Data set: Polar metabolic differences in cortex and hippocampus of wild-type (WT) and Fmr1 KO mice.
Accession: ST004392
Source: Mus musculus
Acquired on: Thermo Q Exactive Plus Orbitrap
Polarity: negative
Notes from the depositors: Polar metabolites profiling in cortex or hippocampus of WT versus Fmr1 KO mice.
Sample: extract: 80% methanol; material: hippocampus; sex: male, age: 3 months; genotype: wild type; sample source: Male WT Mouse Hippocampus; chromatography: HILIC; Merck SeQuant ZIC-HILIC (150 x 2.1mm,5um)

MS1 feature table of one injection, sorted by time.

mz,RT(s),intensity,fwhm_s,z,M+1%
732.032,169,4.4e4,7,-,-
230.104,169,4.4e4,6,-,-
162.078,169,4.3e4,27,-,-
177.041,169,4.3e4,12,-,-
138.030,169,4.3e4,7,-,-
239.105,169,4.2e4,6,-,-
243.100,169,4.0e4,6,-,-
188.986,170,1.3e5,14,-,-
134.071,173,7.1e4,14,-,-
182.988,173,5.6e4,80,-,-
188.057,173,4.6e4,6,-,-
613.783,174,4.7e4,13,-,-
101.059,176,3.4e5,41,-,-
98.948,176,3.1e5,11,-,-
819.386,176,1.2e5,17,3,152
820.389,176,9.1e4,9,-,-
614.286,177,4.0e5,14,2,86
133.086,177,3.2e5,23,-,-
100.945,177,1.0e5,11,-,-
621.796,177,8.8e4,14,-,-
117.054,179,2.3e5,16,-,-
621.545,179,8.4e4,14,2,46
158.081,179,7.6e4,56,-,-
614.034,179,5.2e4,13,-,-
83.049,179,4.7e4,23,-,-
132.048,179,4.3e4,24,-,-
621.294,179,7.2e4,17,-,-
277.060,180,4.4e4,19,-,-
190.054,181,4.2e5,53,-,-
101.059,181,3.0e5,16,-,-
479.302,181,1.7e5,19,-,-
133.991,181,1.6e5,19,-,-
241.083,182,1.8e5,26,1,17
179.070,183,6.0e4,39,-,-
150.030,183,5.5e4,9,-,-
166.061,183,4.4e4,6,-,-
91.029,184,3.3e5,7,-,-
198.078,184,1.0e5,9,-,-
149.046,184,9.6e4,9,-,-
96.055,184,6.9e4,9,-,-
99.019,184,6.5e4,22,-,-
214.073,184,4.3e4,7,-,-
174.066,184,4.2e4,11,-,-
122.043,186,3.2e5,23,-,-
143.107,186,3.2e5,9,-,-
153.991,186,4.8e4,107,-,-
232.119,187,5.9e4,52,-,-
610.792,189,9.4e4,11,-,-
806.386,190,6.9e4,19,-,-
117.054,192,3.6e5,26,-,-
218.049,192,1.1e5,40,-,-
604.787,192,8.5e4,17,-,-
611.293,192,5.9e4,18,-,-
611.042,193,7.4e4,21,2,42
201.124,193,4.1e4,39,-,-
603.784,194,4.2e5,18,-,-
143.107,194,3.3e5,9,-,-
805.382,194,1.4e5,16,-,-
132.056,196,4.3e5,6,-,-
182.012,197,4.0e4,25,-,-
176.038,199,3.7e5,43,-,-
99.007,199,7.3e4,45,-,-
151.050,199,6.6e4,40,-,-
229.038,199,4.3e4,20,-,-
143.107,200,3.3e5,6,-,-
188.002,200,7.7e4,14,-,-
186.113,200,7.3e4,74,-,-
168.049,200,4.7e4,185,-,-
91.029,203,3.3e5,13,-,-
131.035,203,2.5e5,6,-,-
113.034,203,1.0e5,25,-,-
134.071,203,7.9e4,6,-,-
160.051,203,7.3e4,4,-,-
212.094,203,6.1e4,4,-,-
99.019,203,5.6e4,12,-,-
164.082,203,5.4e4,6,-,-
177.041,203,4.7e4,29,-,-
200.093,203,4.1e4,9,-,-
133.991,206,1.4e5,6,-,-
145.086,206,4.6e4,137,-,-
210.007,207,2.0e5,29,-,-
928.471,207,5.0e4,25,-,-
87.044,209,2.4e5,25,-,-
124.990,209,9.0e4,17,-,-
231.135,209,4.2e4,49,-,-
143.107,210,3.3e5,9,-,-
903.968,210,4.7e4,32,-,-
129.029,210,4.1e4,16,-,-
78.744,213,4.9e4,6,-,-
928.973,216,4.6e4,66,-,-
180.033,216,4.0e4,22,-,-
132.056,218,3.3e5,17,-,-
129.091,218,2.8e5,65,-,-
213.011,218,7.0e4,30,-,-
78.744,218,5.4e4,10,-,-
723.357,218,4.9e4,13,-,-
76.969,219,3.9e5,14,-,-
87.044,219,2.7e5,10,-,-
91.029,219,1.7e5,10,-,-
819.386,219,5.7e4,26,1,42
167.978,219,4.9e4,17,-,-
718.362,220,1.0e5,43,-,-
621.294,220,4.6e4,19,-,-
820.054,222,4.2e4,6,-,-
143.107,223,3.3e5,6,-,-
137.034,223,1.9e5,36,-,-
93.044,223,6.4e4,26,-,-
160.051,223,5.6e4,12,-,-
133.059,223,4.9e4,7,-,-
152.045,223,4.8e4,14,-,-
210.078,223,4.6e4,7,-,-
227.067,225,1.6e5,23,-,-
156.056,225,4.2e4,14,-,-
135.055,225,4.2e4,13,-,-
177.022,226,1.0e5,29,-,-
611.293,226,6.9e4,19,-,-
255.089,226,4.2e4,32,-,-
87.044,228,2.4e5,20,-,-
80.964,229,4.1e5,16,-,-
820.055,231,4.0e4,7,3,76
91.029,232,4.2e5,9,-,-
171.067,232,3.3e5,12,-,-
121.051,232,3.2e5,12,-,-
118.040,232,2.9e5,14,-,-
157.051,232,2.9e5,12,-,-
186.078,232,2.3e5,12,-,-
147.067,232,1.9e5,12,-,-
82.040,232,1.8e5,12,-,-
81.044,232,1.7e5,13,-,-
189.077,232,1.2e5,10,-,-
177.077,232,1.2e5,10,-,-
114.018,232,9.5e4,22,-,-
213.089,232,8.8e4,12,-,-
146.035,232,8.6e4,14,-,-
158.046,232,7.1e4,6,-,-
200.093,232,7.0e4,10,-,-
184.062,232,6.6e4,13,-,-
119.060,232,6.5e4,6,-,-
228.089,232,6.1e4,4,-,-
96.976,232,4.9e4,105,-,-
175.115,232,4.1e4,166,-,-
131.035,233,3.2e5,12,-,-
148.051,233,2.9e5,12,-,-
130.040,233,2.8e5,13,-,-
105.045,233,2.8e5,12,-,-
92.024,233,2.6e5,30,-,-
134.035,233,2.4e5,12,-,-
133.051,233,2.3e5,12,-,-
159.067,233,2.2e5,12,-,-
136.050,233,2.1e5,12,-,-
163.062,233,1.8e5,17,-,-
122.035,233,1.8e5,9,-,-
175.062,233,1.5e5,12,-,-
144.056,233,1.3e5,12,-,-
172.062,233,1.2e5,12,-,-
110.035,233,1.1e5,12,-,-
149.046,233,1.1e5,12,-,-
187.061,233,9.1e4,13,-,-
108.055,233,8.3e4,12,-,-
138.066,233,8.3e4,12,-,-
134.071,233,8.2e4,10,-,-
95.024,233,7.7e4,12,-,-
202.073,233,7.6e4,10,-,-
96.055,233,7.5e4,17,-,-
99.019,233,6.4e4,16,-,-
135.030,233,5.0e4,7,-,-
152.045,233,4.6e4,10,-,-
97.039,233,4.5e4,12,-,-
111.055,235,5.0e4,26,-,-
96.008,235,4.9e4,69,-,-
142.040,235,4.5e4,7,-,-
604.286,235,3.3e5,37,-,-
611.042,235,7.8e4,9,-,-
76.969,236,3.8e5,16,-,-
191.082,236,2.1e5,29,-,-
806.051,236,1.4e5,32,-,-
134.040,236,1.3e5,16,-,-
603.531,236,7.3e4,7,-,-
134.051,238,1.2e5,10,-,-
235.121,238,7.7e4,193,-,-
133.995,238,6.2e4,10,-,-
815.061,238,4.5e4,10,-,-
806.719,238,4.5e4,12,-,-
604.536,238,1.9e5,30,-,-
805.382,239,1.5e5,37,1,54
182.988,239,5.4e4,82,-,-
603.280,239,5.3e4,10,-,-
304.097,239,5.6e4,39,1,16
605.038,241,5.8e4,10,-,-
234.044,241,4.3e4,33,-,-
134.041,242,1.6e5,10,-,-
805.716,242,1.5e5,42,-,-
134.036,242,1.3e5,9,-,-
819.720,242,5.6e4,36,-,-
134.095,242,5.4e4,10,-,-
134.055,242,4.5e4,7,-,-
155.070,243,1.6e5,19,-,-
212.002,243,1.1e5,14,-,-
312.095,243,9.1e4,25,1,11
199.061,243,5.5e4,22,-,-
